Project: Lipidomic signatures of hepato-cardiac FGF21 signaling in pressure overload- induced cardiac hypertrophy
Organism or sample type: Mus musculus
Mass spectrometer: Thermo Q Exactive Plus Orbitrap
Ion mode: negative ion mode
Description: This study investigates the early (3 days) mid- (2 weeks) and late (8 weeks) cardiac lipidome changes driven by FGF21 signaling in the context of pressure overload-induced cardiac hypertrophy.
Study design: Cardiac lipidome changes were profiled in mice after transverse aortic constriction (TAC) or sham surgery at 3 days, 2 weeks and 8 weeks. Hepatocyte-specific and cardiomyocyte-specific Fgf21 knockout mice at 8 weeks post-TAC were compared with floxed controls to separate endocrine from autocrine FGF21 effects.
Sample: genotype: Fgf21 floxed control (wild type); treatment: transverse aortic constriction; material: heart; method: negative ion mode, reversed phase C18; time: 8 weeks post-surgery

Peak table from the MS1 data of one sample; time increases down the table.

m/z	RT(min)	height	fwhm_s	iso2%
210.8476	7.06	1.5e5	9	-
912.5696	7.06	1.1e5	6	-
787.5978	7.07	1.7e5	9	-
363.0292	7.07	5.9e4	14	-
731.4878	7.09	3.1e5	8	-
856.5989	7.09	9.7e4	6	-
201.8790	7.09	7.2e4	11	-
321.0179	7.09	6.3e4	31	-
661.0317	7.09	5.7e4	21	-
178.8576	7.11	3.0e5	12	-
176.8580	7.11	1.9e5	11	-
911.5665	7.11	1.7e5	7	-
890.3889	7.11	1.6e5	7	-
889.3890	7.11	1.1e5	6	-
890.4641	7.11	7.1e4	5	-
253.1193	7.11	6.8e4	18	-
334.9975	7.11	6.2e4	8	-
445.0319	7.11	5.9e4	7	-
892.3891	7.12	2.0e5	6	-
293.1795	7.12	6.7e4	7	-
760.5294	7.12	6.1e4	8	-
906.5506	7.14	1.3e5	9	-
886.3906	7.14	1.2e5	7	-
888.3878	7.14	7.9e4	5	-
159.0551	7.14	7.0e4	33	-
483.0454	7.14	6.2e4	6	-
776.5431	7.15	2.0e5	5	-
210.8477	7.15	1.9e5	9	-
891.3913	7.15	1.5e5	7	-
747.1854	7.15	8.9e4	8	-
892.5349	7.15	6.7e4	17	-
509.0440	7.15	6.4e4	11	-
349.0130	7.17	1.1e5	10	-
659.0359	7.17	6.5e4	26	-
599.0350	7.17	6.0e4	10	-
503.0152	7.17	5.9e4	9	-
186.8869	7.18	1.5e5	4	-
327.2333	7.18	9.6e4	12	-
845.5385	7.18	7.5e4	19	-
317.0067	7.18	6.6e4	9	-
